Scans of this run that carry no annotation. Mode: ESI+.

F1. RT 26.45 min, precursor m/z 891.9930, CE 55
245.0778	100.0
621.6279	96.7
392.2833	90.5
369.8806	90.4
288.8772	85.7
133.9046	85.4
90.8905	82.7
240.1298	82.0
103.9869	77.1
65.0175	70.2

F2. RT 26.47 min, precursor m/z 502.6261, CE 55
123.5920	100.0
70.7372	92.7
63.2394	88.2
85.2798	87.7
99.0767	85.9
63.3607	85.3
50.1761	71.3

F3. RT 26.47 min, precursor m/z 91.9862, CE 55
70.3078	100.0
88.8456	98.7
69.8848	92.8
62.5842	90.6
58.4008	87.7
59.6852	81.2
50.9217	79.8
51.1157	79.7

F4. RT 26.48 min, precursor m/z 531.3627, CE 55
280.1645	100.0
216.2154	99.4
296.9212	98.8
481.3015	96.5
53.0111	87.0
55.0243	79.4
85.1053	77.5

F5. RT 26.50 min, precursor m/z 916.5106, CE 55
398.3191	100.0
568.9504	80.3
349.3144	72.4
225.1265	58.8

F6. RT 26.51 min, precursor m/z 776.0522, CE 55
554.6725	100.0
407.1551	98.3
547.7714	97.1
63.8928	93.5
203.2191	91.6
201.9282	90.5
438.9067	90.1
82.9962	82.2

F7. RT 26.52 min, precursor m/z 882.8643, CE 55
421.4559	100.0
86.0988	95.5
516.0565	93.9
217.0374	83.8

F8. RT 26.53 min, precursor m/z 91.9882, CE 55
84.5117	100.0
74.9810	81.1
82.6719	79.2
78.3690	71.8
55.6639	69.8

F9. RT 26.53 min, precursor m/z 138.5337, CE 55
126.6881	100.0
117.7441	95.0

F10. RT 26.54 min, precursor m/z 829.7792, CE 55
819.0385	100.0
151.1894	80.2
264.0362	79.1
234.0942	76.0
85.9877	73.1
232.2166	72.7
57.9251	64.8

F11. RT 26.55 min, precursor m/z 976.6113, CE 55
790.7330	100.0
663.6165	88.5
386.3912	81.6
218.0865	81.4
214.9865	77.3

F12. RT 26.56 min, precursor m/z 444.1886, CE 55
222.9436	100.0
173.4879	90.8
430.1628	85.7
60.5941	70.4
60.3848	65.2

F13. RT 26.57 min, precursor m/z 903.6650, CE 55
566.1955	100.0
591.5721	93.9
254.9651	84.6
62.9627	68.1

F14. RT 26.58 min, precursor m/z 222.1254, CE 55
91.5905	100.0
184.3699	94.2
187.4851	91.4
214.2198	88.3
95.8783	82.6
75.6642	80.6
57.9365	68.4
75.7961	66.9

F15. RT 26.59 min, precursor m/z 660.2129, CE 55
505.2871	100.0
100.9630	97.1
53.3170	91.8
50.2100	91.7
50.0403	90.8
59.6807	89.6

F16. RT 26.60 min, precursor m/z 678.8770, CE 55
351.1684	100.0
275.3406	96.0
69.8864	92.8
133.8546	91.2
127.9018	86.8

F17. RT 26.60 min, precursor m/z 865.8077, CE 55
426.8930	100.0
678.8878	96.2
169.1108	83.1
65.0250	64.9

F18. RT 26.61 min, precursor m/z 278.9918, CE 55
201.8960	100.0
71.9320	91.2
56.8561	84.5
66.1387	83.4
52.8212	78.0
57.6946	76.4
61.1459	73.8

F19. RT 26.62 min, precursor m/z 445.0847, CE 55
342.1672	100.0
238.7065	94.3
88.4118	91.5
136.5689	90.0
149.3437	87.9
120.1874	84.3
129.2344	79.7
246.2361	78.9
186.4919	78.4
170.5567	77.6
80.0395	66.2

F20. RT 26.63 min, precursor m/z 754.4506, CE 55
553.6010	100.0
105.8504	89.3
258.2990	86.4
298.9247	84.4
515.2591	82.5
87.9687	78.7
518.0660	77.8
121.1260	74.2

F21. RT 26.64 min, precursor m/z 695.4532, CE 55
357.4556	100.0
259.5912	99.0
112.3883	94.7
77.6531	92.5
118.3088	92.4
78.3113	89.9
194.6472	89.8
52.2618	88.1
112.4258	84.7
83.5143	81.8
56.6796	75.0

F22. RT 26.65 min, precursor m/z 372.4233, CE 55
148.5665	100.0
263.5795	95.2
312.2877	92.0
185.7526	90.7
58.5697	84.9
125.7397	84.1
54.6617	78.5
61.8116	72.3
53.1795	70.9
55.3000	67.6
57.4411	63.3

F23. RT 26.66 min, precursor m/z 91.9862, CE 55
74.1439	100.0
65.9776	89.7
77.2398	81.3
60.8571	72.2
79.9391	70.5
86.9625	70.5
59.1970	69.6

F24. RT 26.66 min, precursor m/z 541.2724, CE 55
379.3365	100.0
220.9102	83.6
108.8094	82.5
52.2732	82.2
110.5015	78.8
57.4733	77.7

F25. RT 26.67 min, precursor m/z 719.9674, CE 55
179.9865	100.0
387.5178	99.6
554.8600	98.7
76.5013	97.9
350.2340	96.3
116.5406	95.2
218.4144	92.8
269.3472	88.5
80.2111	85.1
57.4295	84.3
59.5967	84.2
79.4252	80.2
58.5482	79.7
59.4929	74.3

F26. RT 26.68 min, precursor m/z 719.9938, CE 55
473.4883	100.0
328.2854	98.8
548.5777	96.5
136.1064	95.7
234.0809	89.9
130.1525	89.4

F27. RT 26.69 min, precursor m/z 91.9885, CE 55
85.9906	100.0
65.9623	94.1
77.0908	91.3
74.9984	88.7
71.8940	85.9
71.9245	83.1
76.8990	80.9
55.9626	77.7
80.9901	77.6
62.0673	75.7
59.8952	75.6
71.9794	69.3
56.0617	66.6

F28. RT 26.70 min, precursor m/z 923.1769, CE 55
677.1597	100.0
665.7734	91.6
84.0295	89.5
305.7252	81.0
117.0358	79.7
111.9302	79.1

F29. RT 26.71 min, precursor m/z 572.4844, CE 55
287.1705	100.0
507.0363	99.1
570.1013	93.4
114.9762	80.8
50.0030	77.1
52.9604	70.2

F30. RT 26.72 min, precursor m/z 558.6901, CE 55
275.0641	100.0
377.3447	96.4
379.8121	96.0
332.0264	95.9
340.6620	90.2
63.0769	85.4

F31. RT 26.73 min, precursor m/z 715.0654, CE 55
256.2304	100.0
380.1577	94.4
323.8266	91.7
450.7410	82.8

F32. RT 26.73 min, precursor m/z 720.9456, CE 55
629.6600	100.0
500.7564	94.6
546.6805	92.5
580.3238	91.8
535.2842	85.6
63.9697	74.3

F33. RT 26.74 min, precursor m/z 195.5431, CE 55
137.7281	100.0
94.1788	79.8
190.1511	76.8
81.6697	74.7
68.4694	73.9
93.9907	71.2
89.2824	69.2
53.9213	65.4
60.1677	60.3

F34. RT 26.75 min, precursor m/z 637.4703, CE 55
351.1262	100.0
167.9179	91.2
304.8600	89.7
135.8654	83.7

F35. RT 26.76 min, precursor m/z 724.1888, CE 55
517.6785	100.0
427.7159	98.3
132.3352	89.2
73.0757	78.1
90.8443	76.7
57.6298	74.0
54.4896	70.1
67.4698	68.8
62.5097	66.9

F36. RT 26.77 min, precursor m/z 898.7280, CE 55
96.3435	100.0
106.2244	96.2
111.6866	95.9
87.3947	95.6
72.8053	93.8
74.2602	90.6
100.0282	89.1
73.7061	87.8
67.2154	83.8

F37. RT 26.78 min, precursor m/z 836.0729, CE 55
671.7639	100.0
421.1967	94.1
399.7218	87.1
118.8814	80.7
146.9774	76.3
74.9883	73.8
400.6873	71.8

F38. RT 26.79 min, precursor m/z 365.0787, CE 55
101.1749	100.0
270.7780	92.6
51.8590	72.0

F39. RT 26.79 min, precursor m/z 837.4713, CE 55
458.1552	100.0
239.4310	95.3
235.0315	85.2
159.7419	82.0
85.8214	81.8
97.9141	80.8
102.4335	78.1
134.5995	72.3
58.3368	69.5

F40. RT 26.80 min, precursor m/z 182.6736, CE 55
162.7834	100.0
63.7233	90.8
121.5938	90.3
107.6505	82.3
66.9257	77.6
51.3241	69.9

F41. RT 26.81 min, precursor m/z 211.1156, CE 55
75.7406	100.0
78.2849	89.6
68.7957	82.4
52.8323	74.0
54.2314	72.1
52.3521	70.6
58.6853	68.9

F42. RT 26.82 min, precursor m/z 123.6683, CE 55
100.7725	100.0
113.2353	90.8
82.2708	80.2
54.0165	79.3
72.8300	75.8
79.5379	74.0
73.0939	67.1

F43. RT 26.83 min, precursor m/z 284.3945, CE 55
215.6458	100.0
86.2635	93.3
174.3524	89.1
137.2433	86.8

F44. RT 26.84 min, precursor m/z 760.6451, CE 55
304.8274	100.0
511.6947	85.9
137.1000	82.8
59.8919	77.6
58.9975	76.9
57.9085	69.0

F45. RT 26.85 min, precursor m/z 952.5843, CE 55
778.5154	100.0
144.0610	78.9
224.9436	78.9
256.8867	77.8
199.0532	75.2
85.0636	68.8

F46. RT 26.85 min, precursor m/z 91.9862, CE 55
78.7986	100.0
56.5276	77.6
66.9325	75.4
54.2599	74.6

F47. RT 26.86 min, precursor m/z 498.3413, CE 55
462.1787	100.0
84.5178	84.3
74.0935	81.1
55.0296	80.5
56.5035	79.7
97.3203	79.7

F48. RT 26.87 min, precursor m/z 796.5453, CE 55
82.1363	100.0
199.6909	98.6
109.5738	90.6
528.7672	87.5
339.4323	85.0
483.2386	84.4
86.8589	78.4
63.2179	76.9
165.8177	76.3
82.3893	75.1
66.3582	64.4

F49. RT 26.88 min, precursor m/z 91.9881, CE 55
89.3852	100.0
75.0386	80.4
58.6410	73.3

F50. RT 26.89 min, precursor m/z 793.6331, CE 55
747.3847	100.0
632.3365	83.6
94.0912	73.9
222.0997	71.9

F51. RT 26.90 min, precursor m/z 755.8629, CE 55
523.0930	100.0
146.7872	91.1
420.1512	89.6
303.4113	88.2
59.3120	85.6
143.9826	84.3

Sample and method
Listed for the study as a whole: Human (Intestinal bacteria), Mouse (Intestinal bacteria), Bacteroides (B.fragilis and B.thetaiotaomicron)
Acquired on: Thermo Q-Exactive HF
Time: 24 h
Treatment: 13C-labelled inulin tracer
Material: microbial cells
Method: Fmoc-derivatization-LC-HRMS
Sample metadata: sample source: mouse feces
Project: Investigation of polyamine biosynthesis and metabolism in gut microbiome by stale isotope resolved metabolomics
